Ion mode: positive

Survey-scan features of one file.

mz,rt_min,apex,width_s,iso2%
542.861,0.73,2.1e2,4,-
239.964,0.73,2.0e2,4,-
458.840,0.73,2.0e2,4,-
572.815,0.73,1.9e2,4,-
541.862,0.73,1.9e2,3,-
216.950,0.73,1.6e2,4,-
399.894,0.73,1.6e2,3,-
109.999,0.74,8.2e2,4,-
442.862,0.74,4.3e2,3,-
112.007,0.74,3.4e2,5,-
183.963,0.74,1.5e2,3,-
131.126,0.74,4.2e2,3,-
114.102,0.74,3.1e2,3,-
488.773,0.77,3.7e2,2,-
656.685,0.77,1.9e2,2,-
634.624,0.79,3.7e2,2,-
464.713,0.79,3.6e2,2,-
794.583,0.79,3.5e2,2,-
884.500,0.79,3.5e2,2,-
802.541,0.79,3.2e2,2,-
796.578,0.79,2.9e2,2,-
546.706,0.79,2.7e2,2,-
294.841,0.79,1.7e2,3,-
526.738,0.79,1.7e2,2,-
542.709,0.79,2.0e3,3,-
206.876,0.79,1.9e3,2,-
458.753,0.79,1.4e3,3,-
292.841,0.79,1.3e3,3,-
122.921,0.79,1.2e3,3,-
544.710,0.79,1.1e3,3,-
208.883,0.79,7.6e2,3,-
460.753,0.79,7.0e2,3,-
626.668,0.79,3.9e2,2,-
374.798,0.79,3.0e2,3,-
124.923,0.79,2.8e2,3,-
1048.434,0.79,2.1e2,3,-
291.847,0.79,1.9e2,3,-
532.681,0.80,8.9e2,2,-
251.025,0.81,1.0e3,2,-
208.969,0.81,9.1e2,2,-
112.894,0.81,6.5e2,2,-
114.893,0.81,3.4e2,2,-
418.941,0.81,2.8e2,2,-
213.071,0.82,5.3e2,2,-
224.985,0.82,4.5e2,2,-
210.969,0.82,2.0e2,2,-
185.030,0.83,1.5e3,2,-
323.932,0.83,7.2e2,2,-
175.114,0.84,9.7e2,3,-
139.914,0.84,3.4e2,2,-
258.107,0.84,2.0e2,2,-
130.041,0.85,7.2e2,3,-
104.099,0.85,6.5e2,4,-
148.058,0.86,4.6e2,4,-
214.056,0.86,1.8e2,2,-
219.023,0.87,3.2e2,4,-
159.075,0.87,1.8e2,4,-
455.101,0.89,5.2e2,3,-
263.011,0.91,4.3e2,9,-
516.985,0.91,2.1e2,3,-
458.169,0.92,1.1e3,2,-
620.213,0.92,8.4e2,2,-
382.071,0.92,6.2e2,4,-
116.383,0.92,5.8e2,2,-
723.166,0.92,4.1e2,2,-
1065.263,0.92,1.9e2,2,-
381.061,0.93,2.2e3,4,-
543.108,0.93,1.4e3,4,14
147.075,0.93,3.8e2,7,-
383.070,0.93,3.7e2,5,-
748.229,0.93,2.8e2,2,-
652.206,0.93,2.4e2,3,-
263.083,0.93,2.0e2,6,-
586.187,0.93,1.8e2,2,-
127.039,0.93,1.7e2,3,-
176.109,0.93,1.6e2,4,-
651.213,0.93,1.4e2,3,-
664.089,0.94,3.9e2,3,-
786.058,0.94,1.5e2,7,-
244.088,0.95,5.3e2,3,-
427.999,0.95,1.5e2,4,-
348.041,0.96,6.6e2,7,-
465.948,0.97,4.7e2,6,-
118.084,0.99,1.7e2,5,-
118.086,1.00,1.4e2,6,-
309.086,1.17,1.5e2,7,-
118.084,1.29,2.7e2,3,-
308.074,1.45,1.9e3,9,-
309.088,1.45,4.8e2,8,-
179.046,1.45,2.9e2,7,-
1004.174,1.45,1.8e2,6,38
735.055,1.45,1.6e2,7,36
310.084,1.46,3.6e2,11,-
482.094,1.49,1.7e2,8,-
292.080,1.56,1.5e2,18,-
118.031,1.63,2.2e2,8,-
148.041,1.65,3.4e2,9,7
348.043,1.65,2.2e2,21,-
130.037,1.66,2.6e2,8,-
310.088,1.67,3.9e2,9,8
443.958,1.69,1.6e2,12,-
332.123,1.83,9.5e2,3,-
484.102,1.87,1.5e2,5,-
307.070,1.88,5.2e2,4,-
613.135,1.88,3.0e2,3,21
182.079,1.88,2.1e2,4,-
308.078,1.88,1.7e2,5,-
484.097,1.88,1.7e2,4,-
265.079,1.96,4.3e2,3,-
132.100,1.98,3.4e2,4,-
121.062,2.00,4.0e2,4,-
132.099,2.05,3.8e2,4,-
158.961,2.11,1.5e2,27,-
180.086,2.17,2.0e2,3,-
124.038,2.18,1.7e2,3,-
347.003,2.20,2.5e2,7,-
1094.068,2.22,3.1e2,4,54
134.044,2.22,2.1e2,4,-
294.092,2.23,2.0e3,4,8
667.123,2.23,1.9e3,4,20
132.040,2.23,1.7e3,4,-
374.046,2.23,7.0e2,4,-
747.077,2.23,5.0e2,4,23
1040.155,2.23,4.0e2,4,33
133.052,2.23,2.6e2,4,-
960.201,2.23,2.0e2,3,35
132.328,2.23,2.0e2,3,-
332.049,2.24,1.5e2,6,16
315.994,2.25,1.6e2,6,-
691.080,2.26,1.6e2,6,-
348.011,2.27,1.5e2,7,-
427.962,2.27,2.0e2,8,-
538.107,2.29,4.8e2,3,14
146.059,2.35,2.2e2,3,-
226.066,2.39,4.8e2,3,-
413.997,2.40,1.8e2,3,-
164.068,2.41,2.9e2,3,-
552.153,2.41,2.3e2,2,-
192.063,2.41,1.8e2,2,-
211.080,2.42,1.5e2,2,-
210.071,2.43,5.8e2,3,-
240.046,2.55,2.7e2,2,-
167.090,2.55,1.4e2,2,-
120.077,2.56,5.4e2,3,-
369.987,2.63,2.3e2,3,-
155.032,2.63,1.7e2,3,-
384.104,2.63,1.6e2,3,-
370.995,2.63,1.5e2,3,-
220.113,2.70,2.9e2,3,-
125.022,2.74,1.5e2,4,-
400.134,2.82,3.0e2,3,-
238.088,2.82,3.0e2,3,-
188.107,2.82,2.5e2,3,-
192.138,2.89,4.0e2,3,-
146.062,2.91,4.1e2,3,-
361.021,2.91,2.1e2,4,-
308.108,2.91,1.6e2,3,-
361.017,2.92,2.2e2,3,-
113.963,2.99,1.4e2,63,-
392.136,3.11,7.6e2,3,-
607.151,3.19,2.8e2,3,-
191.032,3.21,2.0e2,2,-
188.066,3.22,5.1e2,3,-
205.094,3.22,2.4e2,3,-
158.960,3.31,2.0e2,63,-
502.968,3.32,2.8e2,4,-
422.009,3.32,1.9e2,5,-
369.099,3.33,9.8e2,3,10
817.137,3.33,3.8e2,3,-
414.144,3.34,1.7e3,2,-
252.100,3.34,1.3e3,3,-
207.051,3.34,1.2e3,3,-
862.184,3.34,7.6e2,2,30
415.153,3.34,4.2e2,2,-
130.062,3.34,4.1e2,4,-
817.144,3.34,3.6e2,5,-
498.151,3.34,2.7e2,3,-
253.106,3.34,2.6e2,3,-
416.148,3.34,2.4e2,4,-
381.129,3.34,2.4e2,3,-
208.060,3.34,2.3e2,3,-
254.102,3.34,2.1e2,3,-
202.121,3.35,5.7e2,3,-
548.017,3.35,1.9e2,3,-
207.060,3.42,2.6e2,3,-
249.082,3.48,3.4e2,3,-
277.158,3.60,7.7e2,3,-
433.102,3.72,1.8e2,3,-
773.181,3.72,1.6e2,4,-
741.192,3.73,1.2e3,3,-
595.142,3.73,3.1e2,3,-
364.114,3.74,2.0e2,2,-
445.108,3.78,1.9e2,4,-
440.025,3.81,3.6e2,3,-
441.031,3.81,2.4e2,4,-
827.132,3.81,2.3e2,3,-
790.241,3.81,2.0e2,3,-
411.074,3.81,1.9e2,3,-
225.069,3.82,1.0e3,3,-
208.068,3.82,3.0e2,4,-
664.081,3.82,2.7e2,2,-
386.108,3.82,2.7e2,3,-
635.131,3.82,2.6e2,3,-
665.089,3.82,2.4e2,3,-
404.142,3.82,2.3e2,2,-
607.119,3.82,2.0e2,2,-
795.197,3.82,2.0e2,3,24
226.077,3.82,1.7e2,3,-
387.114,3.82,1.6e2,3,-
224.066,3.83,1.7e2,3,-
919.079,3.84,1.9e2,3,-
399.107,3.86,9.5e2,3,-
237.063,3.86,7.4e2,3,7
160.073,3.86,4.8e2,3,-
532.978,3.86,2.3e2,4,30
877.158,3.86,1.5e2,2,-
757.186,3.97,2.0e3,3,-
207.060,3.97,5.9e2,3,-
404.143,3.97,4.7e2,3,-
225.071,3.97,3.7e2,3,-
440.026,3.97,2.2e2,3,-
207.135,4.02,2.8e2,3,-
113.963,4.05,1.6e2,416,-
492.135,4.07,1.5e2,3,-
1343.291,4.15,1.7e3,3,29
595.142,4.25,8.0e2,4,7
340.152,4.26,1.6e2,3,-
236.176,4.33,5.6e2,3,-
399.109,4.44,5.5e2,3,12
237.064,4.44,4.9e2,4,11
130.064,4.44,1.7e2,3,-
160.074,4.45,4.3e2,4,-
207.134,4.55,1.9e2,4,-
579.147,4.59,1.4e3,4,8
433.097,4.59,7.5e2,4,-
735.056,4.86,8.0e2,4,26
207.046,4.87,1.7e3,3,-
1075.114,4.87,1.3e3,4,29
1415.180,4.87,7.4e2,3,40
341.076,4.87,5.5e2,4,-
1045.158,4.87,5.4e2,4,19
698.162,4.87,5.2e2,4,-
323.067,4.87,4.7e2,4,-
207.409,4.87,4.5e2,3,-
1074.112,4.87,4.1e2,4,-
358.102,4.87,3.9e2,3,-
207.477,4.87,3.8e2,3,-
225.073,4.87,3.4e2,5,-
703.119,4.87,2.6e2,4,-
681.134,4.87,2.5e2,3,-
1385.221,4.87,1.9e2,3,-
633.083,4.87,1.7e2,4,-
527.086,4.87,1.4e2,3,-
379.033,4.87,1.4e2,4,-
719.084,4.87,1.4e2,5,-
647.098,4.88,2.0e3,4,11
340.067,4.88,8.8e2,5,-
208.070,4.88,6.5e2,4,-
175.036,4.88,3.2e2,5,-
325.047,4.88,2.8e2,9,-
679.121,4.88,2.6e2,4,-
517.115,4.88,2.1e2,4,13
392.032,4.88,1.7e2,5,-
987.158,4.88,1.5e2,3,-
513.078,4.88,1.5e2,4,-
1414.176,4.88,1.4e2,4,-
436.165,4.90,5.6e2,4,6
239.086,4.90,3.4e2,5,-
813.118,4.90,3.1e2,5,26
441.124,4.90,2.7e2,4,-
450.182,4.91,1.8e2,3,-
225.070,4.95,1.6e2,4,-
735.052,4.96,9.2e2,4,27
358.101,4.96,7.4e2,4,-
734.049,4.96,4.7e2,4,-
705.096,4.96,4.0e2,4,10
394.994,4.96,3.3e2,4,29
436.013,4.96,2.4e2,5,-
1045.157,4.96,2.0e2,3,-
719.069,4.96,1.6e2,4,-
365.035,4.96,1.6e2,10,-
207.051,4.96,1.5e3,4,-
208.068,4.96,4.1e2,5,-
435.010,4.96,3.9e2,5,-
363.058,4.96,1.6e2,5,-
222.095,5.19,2.6e2,5,12
384.139,5.19,1.6e2,4,-
465.079,5.40,2.6e2,5,-
575.152,5.41,1.7e3,5,10
1202.336,5.41,3.1e2,4,27
592.156,5.42,2.2e2,6,17
575.155,5.69,2.3e2,7,-
369.106,5.73,3.2e2,7,-
451.064,5.89,2.8e2,7,-
532.025,5.89,1.9e2,7,47
236.108,5.89,5.6e2,6,14
398.154,5.89,3.4e2,6,15
236.109,5.90,5.1e2,8,15
575.157,6.16,1.7e2,5,-
575.154,6.16,1.8e2,16,-
543.186,6.34,2.1e2,8,-
158.960,7.03,3.1e2,369,-
387.164,8.93,2.0e3,14,6
404.195,8.93,4.7e2,6,-
418.209,8.93,3.5e2,32,-
790.345,8.93,3.2e2,5,17
105.069,8.93,2.5e2,11,-
474.234,8.93,2.0e2,11,-
121.063,8.93,2.0e2,7,-
466.207,8.93,1.6e2,8,-
432.224,8.93,1.4e2,21,-
267.117,8.94,1.8e2,10,-
452.402,14.49,1.4e2,38,-
282.272,14.83,2.3e2,5,-
468.434,14.88,1.5e2,4,-
282.274,14.92,2.8e2,14,-
466.423,15.02,1.6e2,44,-
621.249,15.09,3.5e2,10,-
496.462,15.10,2.0e2,11,-
480.438,15.15,2.1e2,99,-
454.403,15.15,1.7e2,4,-
482.453,15.17,2.2e2,10,-
510.487,15.17,1.6e2,5,-
141.983,15.17,1.6e2,51,-
482.447,15.20,2.3e2,16,-
243.882,15.21,1.5e2,19,-
223.986,15.21,1.4e2,42,-
478.425,15.23,1.5e2,50,-
140.995,15.25,1.5e2,61,-
470.459,15.25,1.4e2,9,-
111.015,15.26,9.4e2,123,-
182.964,15.26,1.8e2,10,-
186.979,15.26,1.4e2,68,-
139.988,15.26,3.2e2,56,-
182.962,15.26,1.6e2,10,-
112.015,15.27,5.5e2,59,-
468.438,15.27,1.9e2,7,-
518.452,15.27,1.8e2,111,-
143.961,15.27,1.7e2,68,-
100.508,15.28,3.0e2,44,-
111.521,15.28,2.0e2,52,-
570.451,15.28,1.6e2,28,-
492.441,15.29,1.8e2,40,-
492.444,15.33,1.9e2,4,-
508.470,15.34,2.9e2,23,-
576.523,15.36,1.5e2,6,-
496.466,15.37,2.6e2,7,-
506.454,15.37,2.3e2,89,-
468.433,15.38,1.9e2,5,-
492.439,15.40,1.7e2,5,-
614.488,15.40,1.5e2,6,-
182.963,15.41,1.4e2,28,-
184.984,15.42,2.9e2,76,-
496.466,15.42,2.8e2,58,-
494.454,15.42,2.5e2,90,-
572.474,15.42,1.9e2,5,-
508.469,15.43,2.9e2,69,-
468.439,15.44,1.6e2,7,-
504.439,15.46,1.4e2,61,-
492.438,15.48,1.8e2,29,-
520.469,15.48,2.6e2,91,-
498.482,15.49,1.5e2,20,-
572.467,15.52,1.9e2,5,-
594.566,15.52,1.5e2,8,-
484.471,15.53,1.5e2,17,-
523.486,15.54,1.6e2,23,-
440.346,15.55,1.5e2,3,-
534.484,15.57,2.8e2,88,-
512.499,15.57,1.8e2,38,-
522.484,15.59,3.2e2,90,-
592.557,15.59,1.8e2,23,-
546.482,15.62,2.2e2,102,-
338.334,15.65,1.4e2,13,-
512.496,15.67,1.8e2,5,-
554.546,15.68,1.8e2,4,-
536.499,15.69,3.4e2,83,-
592.561,15.69,1.9e2,5,-
498.485,15.69,1.9e2,50,-
563.517,15.71,1.5e2,24,-
466.414,15.72,1.5e2,50,-
524.498,15.74,3.2e2,82,-
539.516,15.74,1.6e2,16,-
521.468,15.74,1.5e2,20,-
509.470,15.75,1.5e2,30,-
550.512,15.76,3.6e2,150,-
574.513,15.76,2.3e2,44,-
548.499,15.77,3.1e2,69,-
577.528,15.77,1.6e2,19,-
620.588,15.77,1.6e2,15,-
622.600,15.77,1.5e2,30,-
484.373,15.79,2.1e2,37,-
510.483,15.80,2.8e2,86,-
608.587,15.80,1.6e2,27,-
549.499,15.80,1.6e2,44,-
528.402,15.82,1.9e2,11,-
395.210,15.82,1.9e2,8,-
408.918,15.82,1.8e2,8,-
632.590,15.82,1.4e2,2,-
576.527,15.83,2.9e2,76,-
526.514,15.83,2.0e2,40,-
